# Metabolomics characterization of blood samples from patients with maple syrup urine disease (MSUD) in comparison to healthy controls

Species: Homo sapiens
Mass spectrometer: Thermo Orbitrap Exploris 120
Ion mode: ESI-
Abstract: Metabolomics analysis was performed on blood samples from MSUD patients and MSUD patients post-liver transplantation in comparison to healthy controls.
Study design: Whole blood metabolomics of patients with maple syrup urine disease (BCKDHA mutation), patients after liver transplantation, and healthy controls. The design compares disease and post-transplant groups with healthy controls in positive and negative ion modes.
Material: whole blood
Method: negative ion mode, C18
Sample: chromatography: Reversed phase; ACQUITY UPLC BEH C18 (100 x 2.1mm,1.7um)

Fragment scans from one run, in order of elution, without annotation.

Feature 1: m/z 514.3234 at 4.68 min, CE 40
M/Z: 61.9872, 261.3271
Int.: 999, 29

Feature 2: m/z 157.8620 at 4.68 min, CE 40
M/Z: 61.9872, 70.9978, 86.9927, 100.9327, 102.9876, 103.9890, 114.9877, 122.8930, 125.8725, 127.8686, 130.9826, 131.9837, 141.8677, 157.8633
Int.: 537, 109, 192, 31, 296, 20, 173, 19, 62, 29, 999, 57, 19, 108

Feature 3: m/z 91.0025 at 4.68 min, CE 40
M/Z: 60.8067, 64.8286
Int.: 999, 991

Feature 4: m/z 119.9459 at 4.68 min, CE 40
M/Z: 61.9873, 76.9634, 92.9586
Int.: 999, 101, 608

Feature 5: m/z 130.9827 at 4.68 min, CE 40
M/Z: 102.9876, 103.9868, 115.9191
Int.: 999, 313, 316

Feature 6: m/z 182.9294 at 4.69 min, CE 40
M/Z: 61.9873, 146.9697, 182.9294
Int.: 999, 18, 501

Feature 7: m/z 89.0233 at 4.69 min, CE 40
M/Z: 71.0126, 82.9623, 87.0076, 89.0233
Int.: 25, 7, 13, 999

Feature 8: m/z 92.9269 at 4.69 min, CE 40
M/Z: 92.9270
Int.: 999

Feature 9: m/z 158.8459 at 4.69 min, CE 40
M/Z: 61.9872, 70.9978, 86.9927, 102.9876, 103.9880, 104.9856, 114.9876, 115.9201, 115.9891, 127.8699, 130.9826, 131.9838, 132.9804, 158.8455
Int.: 145, 106, 198, 317, 41, 21, 182, 28, 27, 36, 999, 143, 59, 134

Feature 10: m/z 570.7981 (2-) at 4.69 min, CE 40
M/Z: 80.0703, 145.0975, 153.0295, 174.4651, 214.3206, 303.0814, 494.2565, 495.2686, 555.7954, 556.2960, 561.7977, 570.8038, 599.3191, 600.3238
Int.: 113, 710, 162, 118, 167, 253, 999, 167, 309, 203, 185, 320, 331, 210

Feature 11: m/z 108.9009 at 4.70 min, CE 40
M/Z: 52.0947, 59.8824
Int.: 885, 999

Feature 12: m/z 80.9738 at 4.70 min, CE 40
M/Z: 55.5038, 60.0409, 76.7715
Int.: 999, 888, 756

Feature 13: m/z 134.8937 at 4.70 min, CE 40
M/Z: 92.0242, 99.9246, 131.0662, 134.8932
Int.: 69, 57, 17, 999

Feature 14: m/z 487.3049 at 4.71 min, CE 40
M/Z: 267.2074, 451.3215, 487.3048
Int.: 35, 35, 999

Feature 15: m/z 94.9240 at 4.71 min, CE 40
M/Z: 68.0524, 78.9578, 79.9561, 94.9237
Int.: 56, 999, 125, 802

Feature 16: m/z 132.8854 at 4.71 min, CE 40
M/Z: 88.9486, 92.0241, 99.9243, 115.9195, 132.8851
Int.: 25, 53, 42, 60, 999

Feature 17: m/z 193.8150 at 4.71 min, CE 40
M/Z: 61.9873, 158.8460, 160.8414, 164.9637, 193.8155
Int.: 40, 103, 999, 11, 39

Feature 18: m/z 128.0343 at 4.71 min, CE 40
M/Z: 80.0479, 98.9852, 128.0343
Int.: 151, 150, 999

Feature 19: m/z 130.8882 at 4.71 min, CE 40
M/Z: 58.8892, 70.8867, 102.9875, 130.8883
Int.: 11, 11, 47, 999

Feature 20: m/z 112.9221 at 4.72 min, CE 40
M/Z: 68.9943, 80.1525, 102.9876, 112.9221
Int.: 126, 103, 259, 999

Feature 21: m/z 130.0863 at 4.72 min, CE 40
M/Z: 61.9874, 102.9874, 130.0863
Int.: 69, 334, 999

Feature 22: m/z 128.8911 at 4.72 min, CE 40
M/Z: 102.9880, 128.8912
Int.: 35, 999

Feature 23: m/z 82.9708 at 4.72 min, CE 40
M/Z: 52.8185, 55.6071, 57.5283, 78.9475
Int.: 882, 999, 983, 947

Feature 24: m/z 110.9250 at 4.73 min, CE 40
M/Z: 60.6774, 64.9485, 73.3169, 110.9250
Int.: 77, 73, 95, 999

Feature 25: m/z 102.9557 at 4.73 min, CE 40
M/Z: 52.6351, 65.1497
Int.: 957, 999

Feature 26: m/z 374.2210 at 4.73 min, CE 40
M/Z: 213.6349, 303.1027, 374.2242
Int.: 795, 999, 746

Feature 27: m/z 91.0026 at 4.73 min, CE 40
M/Z: 57.9844, 61.5437
Int.: 913, 999

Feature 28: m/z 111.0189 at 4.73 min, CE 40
M/Z: 110.8982, 110.9249, 111.0189
Int.: 97, 999, 563

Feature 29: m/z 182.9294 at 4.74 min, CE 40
M/Z: 61.9872, 182.9293
Int.: 999, 500

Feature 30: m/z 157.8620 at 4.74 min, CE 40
M/Z: 61.9873, 70.9979, 86.9928, 100.9330, 102.9876, 103.9886, 114.9877, 115.9200, 125.8719, 127.8695, 130.9827, 131.9841, 141.8676, 157.8639
Int.: 589, 108, 192, 27, 323, 21, 198, 27, 56, 27, 999, 63, 25, 107

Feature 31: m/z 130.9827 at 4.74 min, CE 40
M/Z: 102.9875, 103.9896, 115.9199
Int.: 999, 168, 337

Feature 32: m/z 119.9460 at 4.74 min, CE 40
M/Z: 61.9872, 76.9646, 84.9172, 92.9588
Int.: 999, 82, 61, 540

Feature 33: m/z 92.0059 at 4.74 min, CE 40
M/Z: 51.4057, 73.3230
Int.: 999, 915

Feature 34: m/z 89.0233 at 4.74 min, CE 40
M/Z: 71.0127, 87.0082, 89.0233
Int.: 24, 21, 999

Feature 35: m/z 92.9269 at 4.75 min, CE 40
M/Z: 51.5789, 60.1176, 60.3540, 64.4111, 65.1199, 92.9270
Int.: 47, 57, 53, 51, 48, 999

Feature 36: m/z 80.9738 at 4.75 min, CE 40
M/Z: 52.0409, 55.0095, 62.0271, 71.0044
Int.: 714, 783, 771, 999

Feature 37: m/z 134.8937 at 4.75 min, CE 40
M/Z: 92.0247, 99.9252, 134.8938
Int.: 71, 49, 999

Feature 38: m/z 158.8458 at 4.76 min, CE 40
M/Z: 61.9872, 70.9977, 86.9927, 87.9935, 100.9323, 102.9876, 103.9884, 114.9875, 115.9194, 127.8700, 130.9825, 131.9839, 132.9802, 158.8454
Int.: 159, 103, 195, 26, 23, 341, 49, 183, 30, 31, 999, 128, 57, 124

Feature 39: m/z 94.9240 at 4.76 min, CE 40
M/Z: 68.9019, 78.9579, 79.9565, 94.9238
Int.: 64, 999, 101, 787

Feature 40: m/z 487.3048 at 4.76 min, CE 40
M/Z: 105.1555, 487.3058
Int.: 48, 999

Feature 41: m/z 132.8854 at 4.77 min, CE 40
M/Z: 92.0241, 99.9243, 115.9195, 132.8851
Int.: 67, 39, 42, 999

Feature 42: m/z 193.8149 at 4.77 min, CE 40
M/Z: 61.9872, 158.8459, 160.8413, 160.8892, 164.9629, 193.8151
Int.: 33, 98, 999, 11, 11, 38

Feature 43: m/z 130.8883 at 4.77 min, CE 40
M/Z: 85.0652, 102.9878, 115.9199, 130.8883
Int.: 11, 34, 11, 999

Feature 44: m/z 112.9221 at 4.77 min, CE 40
M/Z: 67.1723, 97.0073, 102.9879, 112.9220
Int.: 91, 99, 152, 999

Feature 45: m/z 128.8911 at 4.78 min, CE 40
M/Z: 61.9874, 96.8768, 102.9873, 128.8911
Int.: 16, 13, 33, 999

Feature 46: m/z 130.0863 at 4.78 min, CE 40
M/Z: 102.9877, 130.0864
Int.: 367, 999

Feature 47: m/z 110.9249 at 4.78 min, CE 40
M/Z: 55.8589, 107.4097, 110.9249
Int.: 81, 82, 999

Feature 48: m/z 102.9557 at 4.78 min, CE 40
M/Z: 69.4711, 92.9589
Int.: 423, 999

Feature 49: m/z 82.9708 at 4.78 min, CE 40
M/Z: 57.2295, 80.1550
Int.: 835, 999

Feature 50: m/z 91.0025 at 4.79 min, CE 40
M/Z: 57.7473
Int.: 999

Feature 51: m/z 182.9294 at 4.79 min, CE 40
M/Z: 61.9873, 146.9698, 182.9294
Int.: 999, 16, 549

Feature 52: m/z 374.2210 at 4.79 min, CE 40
M/Z: 52.5362, 74.5768, 183.5033
Int.: 931, 999, 923

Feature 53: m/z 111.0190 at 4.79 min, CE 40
M/Z: 56.3266, 78.7289, 111.0188
Int.: 137, 135, 999

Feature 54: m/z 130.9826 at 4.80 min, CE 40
M/Z: 62.9115, 102.9871, 115.9194
Int.: 244, 999, 352

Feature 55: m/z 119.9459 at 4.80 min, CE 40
M/Z: 61.9873, 76.9635, 86.8222, 89.4934, 92.9589
Int.: 999, 138, 62, 72, 596

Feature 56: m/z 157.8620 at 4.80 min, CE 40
M/Z: 61.9872, 70.9977, 86.9926, 100.9324, 102.9876, 103.9890, 114.9877, 115.9197, 122.8935, 125.8718, 127.8689, 130.9826, 131.9836, 157.8633
Int.: 585, 91, 166, 26, 289, 14, 173, 25, 18, 53, 24, 999, 53, 95

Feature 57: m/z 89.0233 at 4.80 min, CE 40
M/Z: 71.0127, 87.0077, 89.0233
Int.: 23, 12, 999

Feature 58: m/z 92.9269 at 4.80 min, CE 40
M/Z: 92.9270
Int.: 999

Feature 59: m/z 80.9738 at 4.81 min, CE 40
M/Z: 55.1725, 56.8844, 66.1457, 74.2374
Int.: 840, 892, 912, 999

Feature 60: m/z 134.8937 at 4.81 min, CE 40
M/Z: 92.0238, 99.9245, 100.8994, 134.8932
Int.: 62, 36, 13, 999
